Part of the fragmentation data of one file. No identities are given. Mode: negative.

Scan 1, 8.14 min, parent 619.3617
peak_mz  rel. int.
619.362  100

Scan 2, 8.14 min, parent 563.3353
peak_mz  rel. int.
563.335  100

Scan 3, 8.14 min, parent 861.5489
peak_mz  rel. int.
861.548  100

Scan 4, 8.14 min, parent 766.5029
peak_mz  rel. int.
766.503  100

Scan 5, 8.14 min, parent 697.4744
peak_mz  rel. int.
669.458  31
670.461  12
671.466  100
672.469  43
697.474  47

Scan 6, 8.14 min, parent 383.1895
peak_mz  rel. int.
99.926  14
115.921  10
116.929  25
337.347  4
383.190  100

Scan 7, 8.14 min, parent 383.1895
peak_mz  rel. int.
99.926  12
115.921  8
116.929  20
383.190  100

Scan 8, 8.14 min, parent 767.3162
peak_mz  rel. int.
279.233  6
311.223  3
623.409  16
659.385  46
695.361  43
731.338  87
767.313  100

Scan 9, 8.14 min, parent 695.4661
peak_mz  rel. int.
695.466  100

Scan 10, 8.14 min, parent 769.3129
peak_mz  rel. int.
196.895  91
279.233  90
733.337  100

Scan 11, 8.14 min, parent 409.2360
peak_mz  rel. int.
409.236  100

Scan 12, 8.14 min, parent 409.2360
peak_mz  rel. int.
78.959  26
152.996  100
409.234  77

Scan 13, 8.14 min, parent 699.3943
peak_mz  rel. int.
78.959  19
152.996  20
279.233  15
280.236  6
281.248  19
283.264  29
297.243  5
417.240  11
419.257  13
437.267  6
591.463  30
627.440  69
661.395  5
663.416  98
699.391  100

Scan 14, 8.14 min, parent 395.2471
peak_mz  rel. int.
395.247  100

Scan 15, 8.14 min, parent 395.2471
peak_mz  rel. int.
96.960  12
395.248  100

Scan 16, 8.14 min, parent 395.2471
peak_mz  rel. int.
96.960  14
395.248  100

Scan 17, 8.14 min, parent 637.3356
peak_mz  rel. int.
637.335  100

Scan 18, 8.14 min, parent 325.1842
peak_mz  rel. int.
183.012  4
325.185  100

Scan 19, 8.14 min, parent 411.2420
peak_mz  rel. int.
409.236  3
411.242  100

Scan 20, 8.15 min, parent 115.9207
peak_mz  rel. int.
99.926  19
115.921  100

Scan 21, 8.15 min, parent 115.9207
peak_mz  rel. int.
99.926  18
115.921  100

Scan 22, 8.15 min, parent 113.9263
peak_mz  rel. int.
97.931  20
113.926  100

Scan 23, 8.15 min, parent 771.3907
peak_mz  rel. int.
78.959  34
152.996  1
178.884  10
179.892  4
180.900  6
194.879  1
194.901  1
196.895  100
279.233  3
281.249  2
457.109  2
771.391  10

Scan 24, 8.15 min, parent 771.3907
peak_mz  rel. int.
78.959  31
178.884  5
179.892  4
180.900  7
196.895  100
279.233  2
771.389  12

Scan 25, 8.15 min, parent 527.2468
peak_mz  rel. int.
381.195  5
383.189  100
384.192  26
385.195  3
525.251  2
527.247  31

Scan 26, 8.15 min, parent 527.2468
peak_mz  rel. int.
79.957  4
96.960  20
99.926  56
115.921  100
116.929  67
125.097  12
187.098  4
283.264  7
527.246  48

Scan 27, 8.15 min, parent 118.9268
peak_mz  rel. int.
101.924  15
118.926  100

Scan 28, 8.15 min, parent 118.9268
peak_mz  rel. int.
101.924  15
118.926  100

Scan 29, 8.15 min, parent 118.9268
peak_mz  rel. int.
101.924  15
118.926  100

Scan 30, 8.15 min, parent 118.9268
peak_mz  rel. int.
101.924  16
118.926  100

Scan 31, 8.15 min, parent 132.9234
peak_mz  rel. int.
115.921  100
132.923  9

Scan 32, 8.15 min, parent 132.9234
peak_mz  rel. int.
115.921  100
132.924  9

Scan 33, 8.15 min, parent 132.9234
peak_mz  rel. int.
115.921  100
132.923  9

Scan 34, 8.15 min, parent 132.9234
peak_mz  rel. int.
115.921  100
132.923  9

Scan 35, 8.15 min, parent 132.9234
peak_mz  rel. int.
115.921  100
132.923  9

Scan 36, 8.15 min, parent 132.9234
peak_mz  rel. int.
115.921  100
132.923  10

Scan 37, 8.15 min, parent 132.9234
peak_mz  rel. int.
115.921  100
132.923  9

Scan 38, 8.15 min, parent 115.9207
peak_mz  rel. int.
99.926  18
115.921  100

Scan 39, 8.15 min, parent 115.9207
peak_mz  rel. int.
99.926  19
115.921  100

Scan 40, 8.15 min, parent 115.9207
peak_mz  rel. int.
99.926  18
115.921  100
